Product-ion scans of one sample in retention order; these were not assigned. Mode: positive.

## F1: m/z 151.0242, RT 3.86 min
67.0549[26] 73.0474[22] 81.0704[27] 95.0858[45] 105.0701[36] 109.0650[43] 123.1168[22] 128.0198[32] 151.0240[100]

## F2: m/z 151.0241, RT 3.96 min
75.0263[22] 81.0704[29] 95.0856[40] 105.0701[54] 109.0652[41] 123.0809[37] 128.0195[34] 151.0237[100]

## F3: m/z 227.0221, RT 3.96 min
69.0706[29] 86.0972[100] 90.9770[61] 115.1421[26] 130.0355[27] 216.8908[59] 221.9055[34] 227.0214[81]

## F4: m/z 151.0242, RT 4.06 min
56.0575[17] 67.0548[25] 95.0859[25] 105.0705[27] 109.0653[36] 123.0438[23] 123.0810[35] 151.0245[100]

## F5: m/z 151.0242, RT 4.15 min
81.0704[37] 95.0862[34] 105.0704[27] 109.0655[36] 109.1017[23] 117.9666[22] 123.0802[35] 151.0241[100]

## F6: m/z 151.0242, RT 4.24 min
67.0549[25] 69.0197[20] 81.0703[51] 88.9262[23] 95.0863[36] 105.0703[23] 109.0650[39] 109.1016[38] 123.0805[43] 128.0190[29] 151.0242[100]

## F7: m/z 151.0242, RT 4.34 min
95.0859[57] 105.0702[33] 109.0649[41] 109.1012[40] 123.0808[35] 125.9221[29] 128.0195[29] 151.0242[100]

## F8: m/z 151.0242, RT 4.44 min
75.0269[36] 81.0701[45] 95.0859[47] 109.0650[69] 151.0239[100]

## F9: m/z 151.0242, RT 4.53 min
95.0495[26] 95.0857[38] 105.0704[23] 109.0650[35] 109.1010[28] 146.0290[26] 151.0242[100]

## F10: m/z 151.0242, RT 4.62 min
81.0703[29] 95.0498[25] 95.0858[34] 105.0699[31] 109.0651[48] 109.1017[39] 123.0801[41] 151.0242[100]

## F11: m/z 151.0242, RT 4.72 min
53.9838[19] 81.0707[30] 95.0861[44] 105.0702[24] 109.0652[58] 109.1021[22] 123.0806[37] 151.0246[100]

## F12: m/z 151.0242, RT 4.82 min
67.0547[38] 79.0553[26] 81.0703[48] 95.0856[30] 109.0649[51] 123.1169[27] 139.1286[24] 151.0243[100]

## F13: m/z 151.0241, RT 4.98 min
67.0547[27] 95.0861[41] 105.0704[33] 109.0649[47] 123.0449[22] 123.0808[28] 123.1161[26] 151.0243[100]

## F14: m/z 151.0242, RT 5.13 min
56.0344[22] 81.0702[54] 86.0495[26] 95.0855[37] 101.0093[23] 105.0697[70] 109.0646[68] 109.1014[29] 151.0239[100]

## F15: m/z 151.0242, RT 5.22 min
81.0705[28] 95.0862[42] 105.0705[38] 109.1017[26] 113.9246[21] 123.0803[32] 151.0244[100]

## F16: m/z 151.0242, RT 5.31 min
81.0704[31] 95.0858[61] 109.0653[44] 123.0805[45] 151.0245[100]

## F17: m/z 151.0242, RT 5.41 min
58.8973[15] 67.0550[27] 81.0704[32] 91.0581[22] 93.0550[17] 95.0859[39] 105.0704[31] 109.0657[22] 123.0814[21] 151.0243[100]

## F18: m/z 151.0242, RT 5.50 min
105.0698[43] 109.0650[52] 151.0244[100]

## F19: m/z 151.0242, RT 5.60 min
67.0548[33] 95.0860[31] 109.0650[63] 109.1018[37] 123.0805[39] 151.0245[100]

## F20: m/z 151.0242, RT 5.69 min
81.0703[45] 95.0428[25] 95.0857[55] 105.0703[32] 109.0655[30] 123.0547[26] 123.0806[36] 151.0248[100]

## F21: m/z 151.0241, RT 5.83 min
67.0548[40] 81.0705[52] 95.0861[50] 105.0698[55] 109.1010[37] 123.0449[24] 123.0806[49] 151.0240[100]

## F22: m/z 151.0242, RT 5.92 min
81.0705[41] 95.0859[42] 105.0705[31] 109.0646[49] 123.0437[29] 123.0807[30] 134.0485[24] 151.0242[100]

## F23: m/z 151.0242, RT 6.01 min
59.0110[19] 67.0550[26] 81.0705[26] 95.0861[29] 105.0703[31] 109.0648[43] 109.1020[26] 123.0450[22] 128.0196[38] 151.0244[100]

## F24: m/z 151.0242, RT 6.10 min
81.0704[48] 95.0858[72] 105.0704[53] 109.0654[89] 123.0807[70] 148.9761[48] 151.0247[100]

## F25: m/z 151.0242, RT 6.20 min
61.0145[24] 67.0550[29] 68.0577[22] 81.0702[35] 95.0862[26] 105.0700[45] 109.0651[62] 128.0192[29] 151.0242[100]

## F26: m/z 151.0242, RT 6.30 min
52.9897[22] 67.0551[27] 69.8844[25] 79.0549[27] 81.0703[40] 81.1052[22] 95.0497[26] 95.0857[41] 105.0705[34] 109.0649[44] 123.0800[24] 131.1617[24] 151.0242[100]

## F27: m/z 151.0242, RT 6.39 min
81.0706[32] 89.9693[20] 90.0031[24] 95.0859[42] 109.0648[38] 109.1017[44] 123.0812[29] 151.0242[100]

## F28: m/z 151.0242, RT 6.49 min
67.0549[35] 81.0698[31] 87.0311[28] 105.0700[48] 109.0652[51] 109.1015[44] 123.0804[37] 128.0197[41] 151.0243[100]

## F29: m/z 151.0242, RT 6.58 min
78.0587[25] 81.0703[37] 95.0857[38] 105.0705[32] 107.0862[39] 109.0655[63] 146.0293[29] 151.0248[100]

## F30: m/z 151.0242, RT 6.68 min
51.0215[29] 52.9725[24] 81.0705[59] 91.0546[34] 93.0702[51] 95.0860[58] 109.0650[36] 111.9759[29] 146.0316[31] 151.0245[100]

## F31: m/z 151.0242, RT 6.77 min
81.0703[53] 93.0705[32] 95.0858[60] 100.0242[36] 107.0860[26] 109.0648[59] 109.1014[38] 128.0188[40] 133.1009[41] 151.0239[100]

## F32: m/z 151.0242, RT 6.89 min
81.0704[36] 93.0704[61] 95.0494[33] 95.0858[34] 105.0701[67] 109.0651[55] 128.0195[30] 151.0243[100]

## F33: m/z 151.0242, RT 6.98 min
71.9257[29] 81.0703[67] 93.0702[78] 95.0859[36] 105.0701[58] 107.0855[32] 109.0650[63] 121.8901[31] 128.0190[49] 133.0661[29] 133.1013[39] 151.0241[100]

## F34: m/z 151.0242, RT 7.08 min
67.0550[23] 81.0704[40] 82.0140[21] 93.0703[43] 95.0506[18] 95.0861[42] 109.0654[33] 123.0810[22] 133.1012[30] 151.0244[100]

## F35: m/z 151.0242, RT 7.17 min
81.0702[61] 93.0701[57] 95.0858[46] 105.0699[32] 109.0646[80] 109.1006[33] 133.1011[47] 146.0300[33] 151.0240[100]

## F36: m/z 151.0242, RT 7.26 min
75.9300[24] 81.0704[36] 95.0860[35] 105.0699[31] 107.0860[35] 109.0648[43] 123.0806[33] 128.0185[30] 133.1017[32] 151.0242[100]

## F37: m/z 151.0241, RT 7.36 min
55.9289[34] 67.0550[55] 81.0710[58] 93.0710[51] 95.0497[64] 95.0861[73] 109.0654[43] 123.0803[45] 151.0242[100]

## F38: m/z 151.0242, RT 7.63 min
81.0703[48] 95.0860[65] 105.0706[45] 109.0653[49] 109.1015[41] 123.0815[36] 128.0204[35] 151.0242[100]

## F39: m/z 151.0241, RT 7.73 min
68.8979[23] 81.0706[36] 91.0548[28] 95.0859[34] 109.0649[38] 123.0434[25] 123.0809[33] 133.1006[31] 144.0234[25] 151.0244[100]

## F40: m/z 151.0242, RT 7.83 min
67.0550[29] 93.0371[22] 105.0702[37] 109.0651[36] 109.1019[24] 123.0813[22] 128.0199[21] 151.0246[100]

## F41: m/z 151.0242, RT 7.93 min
81.0704[44] 95.0858[29] 98.0092[23] 109.0648[57] 112.0127[29] 123.0798[42] 128.0197[40] 151.0244[100]

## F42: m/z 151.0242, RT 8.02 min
81.0706[48] 95.0495[34] 95.0859[46] 103.0487[25] 105.0701[39] 109.0650[74] 123.0803[34] 128.0039[28] 128.0195[29] 133.0646[30] 151.0250[100]

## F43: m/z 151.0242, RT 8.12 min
73.0478[33] 81.0704[42] 95.0500[37] 95.0861[65] 109.0653[80] 151.0245[100]

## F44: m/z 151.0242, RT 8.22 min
67.0548[50] 68.0958[37] 73.9647[32] 75.0924[41] 81.0703[81] 93.0700[43] 109.0650[94] 109.1016[56] 123.0434[39] 128.0189[54] 151.0242[100]

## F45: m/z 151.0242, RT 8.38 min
67.0547[46] 81.0705[60] 95.0860[67] 100.0252[44] 105.0699[45] 109.0650[40] 128.0197[54] 132.8782[39] 151.0240[100]

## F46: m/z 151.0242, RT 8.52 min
62.8945[48] 93.0700[56] 95.0860[62] 105.0697[62] 109.0649[100] 123.0807[91] 124.1445[51] 133.1015[77] 136.0897[52] 151.0241[88]

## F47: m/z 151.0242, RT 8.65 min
67.0546[39] 95.0498[50] 95.0858[42] 105.0034[38] 109.0652[86] 109.1010[52] 123.0438[42] 123.0803[46] 133.1010[40] 151.0243[100]

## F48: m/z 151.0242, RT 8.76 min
81.0705[35] 95.0858[32] 105.0706[36] 109.0649[54] 123.0802[33] 126.1104[27] 128.0196[37] 151.0246[100]

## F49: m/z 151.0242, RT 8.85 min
81.0704[38] 105.0703[33] 109.1015[29] 123.0808[28] 151.0246[100]

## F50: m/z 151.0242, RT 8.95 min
52.9608[27] 58.0363[28] 67.0550[37] 81.0702[36] 86.0965[28] 93.0699[33] 95.0859[83] 105.0705[48] 109.0651[77] 128.0196[46] 133.1013[44] 151.0243[100]

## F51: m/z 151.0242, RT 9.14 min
74.0804[30] 95.0859[59] 105.0700[53] 109.0652[58] 122.8775[34] 128.0197[43] 151.0245[100]

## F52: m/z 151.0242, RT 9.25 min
67.0548[37] 93.0707[38] 95.0857[86] 109.0647[56] 109.1017[73] 123.0801[36] 128.0196[45] 146.0302[46] 151.0242[100]

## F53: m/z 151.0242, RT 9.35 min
66.0122[22] 67.0548[31] 81.0703[41] 85.1218[27] 95.0860[55] 99.8729[22] 103.0543[23] 109.0654[44] 109.1016[34] 123.0806[32] 128.0199[36] 151.0247[100]

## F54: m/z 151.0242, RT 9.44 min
81.0703[67] 95.0859[45] 105.0699[42] 109.0650[61] 109.1015[33] 123.0803[42] 151.0244[100]

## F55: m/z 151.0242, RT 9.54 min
61.9750[35] 81.0704[57] 95.0857[66] 105.0702[45] 123.0804[57] 128.0190[50] 133.1016[42] 135.0133[29] 151.0240[100]

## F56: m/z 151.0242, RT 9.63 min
54.9071[26] 59.9806[28] 69.9579[29] 81.0701[65] 95.0858[67] 109.0647[46] 109.1015[33] 123.0807[68] 128.0195[63] 151.0245[100]

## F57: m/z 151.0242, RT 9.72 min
93.0704[52] 95.0860[48] 105.0701[37] 109.0650[54] 109.1017[33] 123.0810[43] 151.0241[100]

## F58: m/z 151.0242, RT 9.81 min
81.0706[35] 95.0858[90] 100.0249[32] 105.0702[58] 105.1323[31] 109.0647[68] 109.1015[39] 123.0805[50] 123.1164[39] 128.0195[54] 151.0240[100]

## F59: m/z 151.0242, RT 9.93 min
56.9036[29] 71.9768[33] 91.0541[37] 95.0859[69] 96.9945[32] 105.0700[49] 109.0652[87] 109.1014[51] 123.0809[45] 128.0195[48] 151.0244[100]

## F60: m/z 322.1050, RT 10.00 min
74.0971[18] 299.0620[13] 322.1051[100]

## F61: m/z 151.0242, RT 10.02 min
67.0549[26] 95.0861[48] 105.0710[28] 109.0651[35] 123.0811[23] 128.0200[38] 133.1006[25] 151.0242[100]

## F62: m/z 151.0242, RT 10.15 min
67.0550[38] 93.0706[30] 105.0701[36] 109.0653[52] 128.0200[38] 151.0244[100]

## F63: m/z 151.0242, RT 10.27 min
62.0791[42] 67.0546[38] 73.0022[41] 81.0704[36] 95.0861[68] 105.0703[52] 109.0655[76] 151.0246[100]

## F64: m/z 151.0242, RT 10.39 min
93.9247[31] 95.0857[63] 109.0652[56] 109.1009[43] 109.1231[35] 112.9392[36] 128.0193[67] 151.0240[100]

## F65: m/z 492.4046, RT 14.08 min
57.0706[11] 74.0970[100] 303.3427[4]

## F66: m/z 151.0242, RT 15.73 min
81.0702[33] 88.0413[28] 89.8888[23] 93.0700[24] 95.0854[35] 101.8531[24] 105.0702[35] 118.0354[26] 123.0802[35] 128.0195[79] 148.9761[37] 151.0245[100]

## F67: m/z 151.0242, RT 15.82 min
67.0547[42] 80.0433[31] 81.0707[40] 86.0269[29] 100.0250[32] 103.8483[26] 105.0034[34] 109.0651[46] 128.0195[85] 148.9774[31] 151.0239[100]

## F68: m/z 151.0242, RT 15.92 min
65.0904[24] 81.0707[42] 90.9487[32] 91.9350[24] 95.0863[45] 100.0246[30] 107.0864[39] 109.0655[36] 109.1017[41] 110.1354[27] 117.9662[38] 123.0805[33] 128.0197[38] 133.1017[31] 151.0245[100]

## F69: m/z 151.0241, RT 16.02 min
67.0549[37] 69.0706[29] 75.0270[36] 81.0707[81] 85.8805[36] 93.0699[39] 95.0857[75] 105.0702[80] 109.0652[71] 109.1018[35] 123.0813[57] 123.1162[35] 133.1026[34] 151.0245[100]

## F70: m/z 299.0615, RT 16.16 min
244.7518[12] 268.9976[21] 285.0281[100] 299.0631[73]

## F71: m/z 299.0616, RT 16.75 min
91.0580[34] 255.7879[30] 285.0285[100] 299.0613[98]

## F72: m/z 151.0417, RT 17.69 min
67.0544[60] 68.0141[33] 75.0442[32] 81.0704[100] 93.0369[28] 93.0546[40] 95.0501[37] 95.0860[97] 100.9358[91] 105.0702[58] 109.0651[86] 109.1013[68] 123.0803[80] 151.0408[73]

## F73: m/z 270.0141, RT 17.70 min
71.9403[67] 167.8983[62] 224.0798[100] 234.2482[75]

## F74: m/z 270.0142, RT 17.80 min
91.0577[56] 224.0805[100] 227.0718[62]

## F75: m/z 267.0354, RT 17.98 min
73.0474[88] 91.0579[100] 211.0279[6] 219.8035[7] 225.0433[6] 227.0215[10] 229.0017[38] 240.9468[6] 247.0128[6] 250.9682[4] 251.0053[6] 252.9833[24] 265.0196[19] 267.0356[19]

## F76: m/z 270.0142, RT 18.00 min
52.0404[46] 83.8878[50] 91.0580[64] 99.9787[60] 201.7818[51] 211.1233[55] 224.0873[100]

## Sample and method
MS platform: Q Exactive HF
Preparation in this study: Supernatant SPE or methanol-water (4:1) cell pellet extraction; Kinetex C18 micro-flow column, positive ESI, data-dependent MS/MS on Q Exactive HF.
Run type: pooled QC
Method: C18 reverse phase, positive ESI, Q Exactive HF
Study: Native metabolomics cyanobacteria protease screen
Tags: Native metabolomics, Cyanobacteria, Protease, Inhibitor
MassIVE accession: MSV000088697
